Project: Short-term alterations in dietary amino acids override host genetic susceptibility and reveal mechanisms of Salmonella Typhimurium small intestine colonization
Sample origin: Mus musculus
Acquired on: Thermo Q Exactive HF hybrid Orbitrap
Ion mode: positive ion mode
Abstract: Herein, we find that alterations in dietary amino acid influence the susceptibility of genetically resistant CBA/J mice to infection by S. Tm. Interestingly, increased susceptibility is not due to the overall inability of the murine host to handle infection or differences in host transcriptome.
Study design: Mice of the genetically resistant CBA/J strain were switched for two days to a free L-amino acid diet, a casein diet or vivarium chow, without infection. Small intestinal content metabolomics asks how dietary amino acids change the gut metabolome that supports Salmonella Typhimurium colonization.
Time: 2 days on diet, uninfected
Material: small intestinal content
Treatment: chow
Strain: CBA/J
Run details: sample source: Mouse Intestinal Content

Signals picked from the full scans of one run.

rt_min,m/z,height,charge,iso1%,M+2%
7.63,191.103,3.0e6,1,8,-
7.63,269.161,1.3e6,1,14,-
7.63,194.102,4.2e5,-,-,-
7.63,609.330,6.3e5,-,-,-
7.64,815.386,1.1e6,-,-,-
7.65,198.043,6.4e5,-,-,-
7.65,231.098,5.8e5,1,12,14
7.66,559.381,1.4e6,1,29,-
7.66,518.805,1.3e6,2,50,-
7.66,437.265,1.1e6,2,49,-
7.66,188.092,7.9e5,1,10,-
7.66,440.250,5.5e5,1,27,-
7.66,357.140,5.2e5,1,14,-
7.66,309.075,4.4e5,-,-,-
7.67,290.123,4.7e5,-,-,-
7.67,360.187,4.0e5,-,-,-
7.68,291.155,7.3e5,-,-,-
7.68,545.256,3.7e5,-,-,-
7.68,374.182,7.0e5,-,-,-
7.69,253.093,5.8e5,-,-,-
7.69,265.085,3.0e6,1,10,5
7.69,334.161,1.4e6,1,15,-
7.69,215.103,7.2e5,1,11,-
7.69,428.250,3.8e5,-,-,-
7.70,373.281,9.2e5,1,20,-
7.70,245.113,8.3e5,1,12,-
7.70,302.135,7.7e5,1,16,-
7.70,431.225,5.0e5,-,-,-
7.71,304.150,1.2e6,1,15,-
7.71,375.187,5.9e5,-,-,-
7.72,229.118,2.7e6,-,-,-
7.72,387.187,7.8e5,-,-,-
7.72,258.110,1.2e6,1,11,-
7.73,314.084,4.0e5,-,-,-
7.73,173.092,1.2e6,-,-,-
7.73,302.087,6.2e5,1,12,-
7.73,346.111,4.1e5,1,12,-
7.74,243.145,7.5e5,1,13,-
7.75,286.151,1.4e6,1,12,-
7.75,162.076,1.3e6,-,-,-
7.75,227.103,1.3e6,-,-,-
7.75,450.160,6.3e5,1,21,-
7.75,330.141,4.6e5,-,-,-
7.76,166.053,2.4e6,-,-,-
7.76,219.098,1.1e6,-,-,-
7.77,362.156,2.3e6,-,-,-
7.77,657.320,1.3e6,1,27,6
7.77,358.135,5.3e5,-,-,-
7.77,816.482,4.3e5,1,45,-
7.78,274.092,8.3e5,1,14,-
7.78,614.300,5.4e5,1,35,-
7.79,299.135,5.4e5,1,14,-
7.79,363.159,3.7e5,-,-,-
7.80,174.076,4.4e5,-,-,-
7.80,323.127,1.1e6,-,-,-
7.80,390.198,5.2e5,1,19,-
7.80,736.849,4.3e5,2,82,-
7.80,271.151,3.8e5,-,-,-
7.82,355.197,1.1e6,1,17,-
7.82,602.278,5.7e5,-,-,-
7.82,204.106,5.2e5,-,-,-
7.82,188.092,5.2e5,-,-,-
7.82,285.119,4.8e5,-,-,-
7.82,365.105,1.0e6,-,-,-
7.83,226.119,6.0e5,-,-,-
7.83,201.087,1.8e6,1,10,-
7.83,156.150,1.5e6,-,-,-
7.83,256.129,9.6e5,-,-,-
7.83,293.161,3.9e5,-,-,-
7.83,360.150,1.7e6,-,-,-
7.83,234.087,1.7e6,-,-,-
7.83,190.097,1.5e6,-,-,-
7.83,206.102,1.1e6,-,-,-
7.84,102.055,1.4e6,-,-,-
7.84,413.178,5.6e5,1,19,-
7.84,276.144,4.6e5,-,-,-
7.85,264.119,4.5e5,-,-,-
7.85,508.276,4.4e5,1,24,-
7.86,102.055,1.8e6,1,7,-
7.86,490.176,6.0e5,1,20,-
7.87,201.087,1.2e6,-,-,-
7.87,395.156,4.7e5,1,20,-
7.87,85.048,4.2e5,-,-,-
7.87,102.055,1.8e6,-,-,-
7.87,289.150,1.0e6,1,13,-
7.87,359.265,6.9e5,-,-,-
7.87,242.186,5.2e5,-,-,-
7.88,396.140,4.0e5,-,-,-
7.88,264.071,3.8e5,-,-,-
7.88,386.130,4.7e5,-,-,-
7.89,256.093,1.2e6,1,12,-
7.89,322.187,3.5e6,1,16,-
7.89,206.102,1.3e6,1,10,-
7.89,186.160,4.7e5,-,-,-
7.89,85.076,4.3e5,-,-,-
7.90,286.053,4.5e5,-,-,-
7.90,233.150,1.0e6,1,12,-
7.90,546.288,9.6e5,1,24,-
7.90,145.145,9.2e5,-,-,-
7.90,431.225,7.1e5,-,-,-
7.91,324.130,7.2e5,1,15,-
7.91,331.124,5.9e5,1,17,-
7.91,342.141,4.0e5,-,-,-
7.91,290.134,2.3e6,1,11,-
7.91,763.942,1.9e6,2,72,-
7.91,595.356,6.5e5,1,33,-
7.91,534.240,6.2e5,1,24,-
7.92,191.103,9.7e5,1,8,-
7.93,459.197,2.6e6,1,23,-
7.93,361.198,9.2e5,-,-,-
7.93,482.191,1.3e6,1,21,5
7.93,388.182,5.5e5,1,19,-
7.94,230.122,6.7e5,-,-,-
7.94,190.119,5.4e5,-,-,-
7.94,409.181,4.7e5,-,-,-
7.94,287.117,1.5e6,-,-,-
7.94,191.103,1.0e6,-,-,-
7.94,291.130,5.6e5,-,-,-
7.94,324.191,4.9e5,-,-,-
7.94,230.113,1.3e6,1,11,-
7.94,617.814,5.8e5,2,66,-
7.95,248.113,5.4e5,-,-,-
7.95,288.075,8.0e5,-,-,-
7.95,605.267,5.5e5,1,25,-
7.96,200.103,7.6e5,-,-,-
7.96,492.743,6.7e5,2,33,-
7.96,156.077,5.2e5,-,-,-
7.96,239.114,4.9e5,-,-,-
7.97,218.114,3.4e6,1,10,-
7.97,167.118,1.2e6,1,13,-
7.97,348.176,8.2e5,1,16,-
7.97,244.093,7.3e5,-,-,-
7.97,274.103,5.6e5,-,-,-
7.97,322.106,4.8e5,-,-,-
7.98,492.242,1.2e6,1,18,-
7.98,314.109,3.4e6,1,13,2
7.98,219.098,9.9e5,1,9,-
7.98,403.230,4.2e5,-,-,-
7.98,265.089,3.8e5,-,-,-
7.99,216.098,4.0e5,-,-,-
8.00,426.223,7.9e5,-,-,-
8.00,189.087,1.4e6,1,9,-
8.00,622.355,6.2e5,1,34,-
8.01,252.171,1.7e6,1,12,-
8.01,242.113,5.5e5,1,15,-
8.02,184.108,1.2e6,1,10,-
8.02,376.171,1.0e6,1,16,-
8.02,112.087,1.0e6,-,-,-
8.02,162.076,9.9e5,-,-,-
8.02,294.181,4.3e5,1,18,-
8.02,700.843,3.8e5,1,34,-
8.03,639.309,5.3e5,-,-,-
8.03,746.355,4.4e5,2,88,-
8.03,564.213,1.4e6,-,-,-
8.03,419.177,7.3e5,-,-,-
8.03,220.106,4.3e5,-,-,-
8.03,562.313,4.0e5,-,-,-
8.04,155.137,7.1e5,-,-,-
8.04,860.415,6.2e5,-,-,-
8.05,87.056,5.9e5,-,-,-
8.05,182.092,2.7e6,-,-,-
8.05,260.197,2.6e6,1,12,-
8.05,859.412,1.2e6,2,94,-
8.05,561.811,6.2e5,1,22,-
8.05,483.256,4.6e5,1,28,-
8.06,287.143,1.0e6,-,-,-
8.06,536.254,4.2e5,2,63,-
8.07,177.087,1.1e6,-,-,-
8.07,230.186,5.2e5,1,13,-
8.08,361.171,2.2e6,1,17,-
8.08,343.172,4.1e5,-,-,-
8.08,901.426,5.4e5,-,-,-
8.08,326.182,6.2e5,1,25,-
8.09,231.145,2.0e6,1,9,-
8.09,177.087,1.5e6,1,7,-
8.09,83.061,9.5e5,1,6,-
8.10,414.202,5.8e5,-,-,-
8.10,184.027,8.6e5,-,-,-
8.11,177.087,1.4e6,-,-,-
8.11,113.090,2.6e6,1,2,-
8.11,183.096,5.7e5,-,-,-
8.12,83.061,1.2e6,-,-,-
8.12,113.084,4.9e5,-,-,-
8.12,230.077,6.9e5,-,-,-
8.12,511.251,4.3e5,-,-,-
8.13,301.114,1.1e6,1,12,-
8.13,333.165,6.4e5,-,-,-
8.13,304.150,6.2e5,1,13,-
8.13,415.193,4.2e5,1,20,-
8.13,269.161,7.9e5,1,14,-
8.13,316.150,4.4e5,-,-,-
8.14,393.286,1.4e6,1,23,-
8.15,176.103,3.4e6,-,-,-
8.15,159.076,2.4e6,-,-,-
8.15,204.098,1.9e6,-,-,-
8.15,343.197,1.6e6,1,17,-
8.16,228.050,9.2e5,-,-,-
8.16,303.155,7.3e5,1,19,-
8.16,239.139,7.9e5,1,12,-
8.16,264.071,6.3e5,1,13,-
8.16,204.124,3.9e5,-,-,-
8.18,320.145,1.0e6,1,13,-
8.18,221.113,8.8e5,1,12,-
8.18,379.128,8.3e5,-,-,-
8.18,159.076,3.2e6,1,6,-
8.18,462.219,4.6e5,-,-,-
8.19,514.324,7.8e5,-,-,-
8.19,682.364,7.5e5,2,72,-
8.19,337.110,5.5e5,1,13,-
8.19,330.166,3.9e5,-,-,-
8.19,255.145,3.4e6,1,12,-
8.20,375.191,1.5e6,1,20,-
8.20,796.456,7.5e5,2,86,-
8.20,352.117,5.9e5,1,14,-
8.20,243.145,4.9e5,-,-,-
8.20,430.193,5.8e5,-,-,-
8.21,261.119,4.2e5,-,-,-
8.22,272.088,7.4e5,-,-,-
8.22,351.160,6.1e5,-,-,-
8.22,631.840,4.9e5,1,20,-
8.22,254.125,7.2e5,1,11,-
8.22,473.308,5.2e5,-,-,-
8.22,260.197,8.4e5,1,13,-
8.22,505.813,4.1e5,-,-,-
8.23,751.357,5.2e5,2,81,-
8.24,465.208,2.2e6,1,20,4
8.24,274.103,2.6e6,1,11,-
8.24,505.311,7.5e5,1,18,-
8.25,81.034,1.3e6,1,6,-
8.25,263.124,2.3e6,1,11,-
8.25,109.028,9.9e5,-,-,-
8.25,345.177,3.8e5,-,-,-
8.26,709.351,2.9e6,1,31,7
8.26,735.253,2.0e6,1,31,-
8.26,678.382,9.0e5,-,-,-
8.26,294.181,8.8e5,-,-,-
8.26,302.134,4.5e5,-,-,-
8.26,127.039,7.4e5,-,-,-
8.26,145.119,6.5e5,-,-,-
8.26,713.271,6.1e5,-,-,-
8.26,228.171,5.1e5,1,14,-
8.26,245.113,4.3e5,-,-,-
8.26,249.108,2.0e6,-,-,-
8.26,564.213,6.1e5,1,23,-
8.26,463.203,3.8e5,1,19,-
8.27,535.272,6.3e5,1,28,-
8.27,302.171,1.4e6,1,14,-
8.28,322.149,1.4e6,1,14,-
8.28,545.304,1.2e6,1,26,-
8.28,362.156,1.1e6,1,24,-
8.28,290.134,5.2e5,1,15,-
8.28,144.066,3.9e5,-,-,-
8.28,180.087,1.9e6,1,8,-
8.28,536.218,1.1e6,1,25,7
8.28,219.098,7.0e5,-,-,-
8.29,415.182,9.6e5,-,-,-
8.29,307.150,4.2e5,-,-,-
8.29,365.174,4.0e5,-,-,-
8.29,269.161,2.3e6,1,14,-
8.29,331.161,5.1e5,-,-,-
8.29,686.262,5.0e5,1,36,-
8.29,238.155,2.0e6,1,14,-
8.29,360.150,1.9e6,1,14,-
8.30,365.105,5.9e5,1,14,-
8.30,473.176,5.8e5,-,-,-
8.30,315.166,4.2e5,-,-,-
8.30,375.224,4.1e5,-,-,-
8.31,449.188,8.4e5,-,-,-
8.31,731.319,4.0e5,-,-,-
8.33,155.093,3.2e6,-,-,-
8.33,219.134,2.4e6,1,12,-
8.34,155.093,3.4e6,1,7,-
8.34,110.071,9.0e5,1,8,-
8.35,177.087,7.1e5,-,-,-
8.35,348.140,1.8e6,-,-,-
8.35,417.245,4.3e5,1,21,-
8.35,380.112,4.2e5,-,-,-
8.36,471.220,1.4e6,-,-,-
8.36,342.166,4.1e5,-,-,-
8.36,205.082,2.3e6,1,8,-
8.36,908.446,2.2e6,1,44,-
8.37,260.197,1.8e6,1,13,-
8.37,453.245,7.0e5,-,-,-
8.37,708.877,2.0e6,2,74,-
8.37,318.129,1.8e6,-,-,-
8.37,231.097,1.5e6,1,12,-
8.37,490.214,4.2e5,-,-,-
8.38,131.129,3.1e6,-,-,-
8.38,274.212,2.8e6,1,14,-
8.38,223.144,4.6e5,-,-,-
8.38,347.156,2.9e6,1,16,-
8.38,137.610,1.8e6,-,-,-
8.38,187.071,8.6e5,1,8,-
8.38,114.102,4.3e5,-,-,-
8.38,505.276,4.2e5,1,30,-
8.38,286.176,4.1e5,-,-,-
8.40,277.103,1.9e6,-,-,-
8.40,203.150,1.6e6,1,10,-
8.40,340.198,7.9e5,1,20,-
8.40,709.880,5.7e5,-,-,-
8.40,359.156,4.3e5,-,-,-
8.40,375.187,5.4e5,-,-,-
8.40,259.092,4.4e5,-,-,-
8.40,354.213,4.4e5,1,20,-
8.40,350.145,4.0e5,-,-,-
8.40,410.167,4.1e5,-,-,-
8.41,74.096,3.1e6,-,-,-
8.41,128.623,5.7e5,-,-,-
8.41,72.081,4.8e5,-,-,-
8.41,153.129,5.4e5,-,-,-
8.42,365.239,3.2e6,-,-,-
8.42,382.170,6.9e5,-,-,-
8.42,200.188,6.6e5,-,-,-
8.42,162.616,5.5e5,-,-,-
8.42,384.167,4.8e5,-,-,-
8.42,461.235,4.5e5,-,-,-
8.43,152.100,1.1e6,2,16,-
8.43,151.154,1.0e6,-,-,-
8.43,75.559,6.0e5,-,-,-
8.43,151.152,5.4e5,2,33,-
8.43,324.165,4.8e5,-,-,-
8.43,152.102,3.8e5,-,-,-
8.43,72.081,4.5e5,-,-,-
8.43,448.174,4.3e5,-,-,-
8.43,114.128,4.0e5,-,-,-
8.43,218.113,2.0e6,1,12,-
8.43,416.236,1.1e6,1,19,-
8.43,515.330,5.9e5,1,35,-
8.44,317.145,2.3e6,1,13,-
8.44,304.250,8.9e5,-,-,-
8.44,303.241,6.9e5,-,-,-
8.44,244.178,8.0e5,-,-,-
8.44,199.144,5.6e5,-,-,-
8.44,366.242,5.0e5,-,-,-
8.45,128.623,7.8e5,-,-,-
8.45,338.220,5.6e5,-,-,-
8.45,403.193,1.2e6,-,-,-
8.45,434.188,6.7e5,-,-,-
8.45,303.174,5.7e5,-,-,-
8.45,324.130,5.1e5,-,-,-
8.45,288.101,4.9e5,-,-,-
8.46,373.172,1.1e6,-,-,-
8.46,151.630,1.1e6,-,-,-
8.46,248.124,2.8e6,1,8,-
8.46,151.629,2.4e6,-,-,-
8.46,362.155,8.6e5,1,21,-
8.46,817.347,4.6e5,1,46,-
8.47,735.252,2.4e6,1,27,8
8.47,600.371,5.4e5,-,-,-
8.47,304.150,4.2e5,-,-,-
8.47,151.621,1.1e6,-,-,-
8.47,233.113,6.8e5,-,-,-
8.47,116.034,4.5e5,-,-,-
8.47,713.270,4.2e5,1,38,-
8.47,536.218,2.0e6,1,23,13
8.47,357.139,1.9e6,1,18,-
8.47,109.028,5.5e5,-,-,-
8.47,730.297,5.4e5,1,26,-
8.47,250.155,4.2e5,-,-,-
8.47,278.134,3.8e5,-,-,-
8.48,162.076,3.5e6,1,10,-
8.48,204.098,2.3e6,1,11,5
8.48,184.108,1.3e6,1,11,-
8.48,405.161,1.1e6,-,-,-
8.48,380.124,5.3e5,1,22,-
8.48,128.623,5.1e5,-,-,-
8.48,180.087,3.3e6,1,8,-
8.48,195.086,2.8e6,1,9,-
8.48,252.108,2.1e6,-,-,-
8.48,186.087,5.7e5,-,-,-
8.48,127.039,4.3e5,-,-,-
8.48,331.234,4.3e5,-,-,-
8.49,81.034,9.3e5,-,-,-
8.49,287.135,6.1e5,-,-,-
8.49,291.068,5.0e5,-,-,-
8.49,286.113,4.9e5,-,-,-
8.49,218.186,4.8e5,-,-,-
8.49,234.097,1.3e6,-,-,-
8.49,379.128,6.8e5,-,-,-
8.49,707.356,6.5e5,-,-,-
8.49,401.177,5.6e5,-,-,-
8.49,272.197,4.5e5,-,-,-
8.49,282.118,4.5e5,-,-,-
8.49,323.145,4.0e5,-,-,-
8.50,987.482,3.2e6,2,97,-
8.50,379.121,3.0e6,-,-,-
8.50,294.181,8.5e5,1,18,-
8.50,88.040,8.0e5,-,-,-
8.50,349.135,6.4e5,-,-,-
8.50,356.192,5.1e5,1,14,-
8.50,594.169,4.8e5,1,30,-
8.50,360.140,4.3e5,-,-,-
8.50,238.038,1.6e6,-,-,-
8.50,575.782,6.3e5,-,-,-
8.50,305.124,5.9e5,-,-,-
8.50,417.270,4.3e5,-,-,-
8.50,476.161,4.2e5,-,-,-
8.50,329.156,1.9e6,-,-,-
8.50,247.129,5.5e5,-,-,-
8.51,490.214,5.9e5,1,18,-
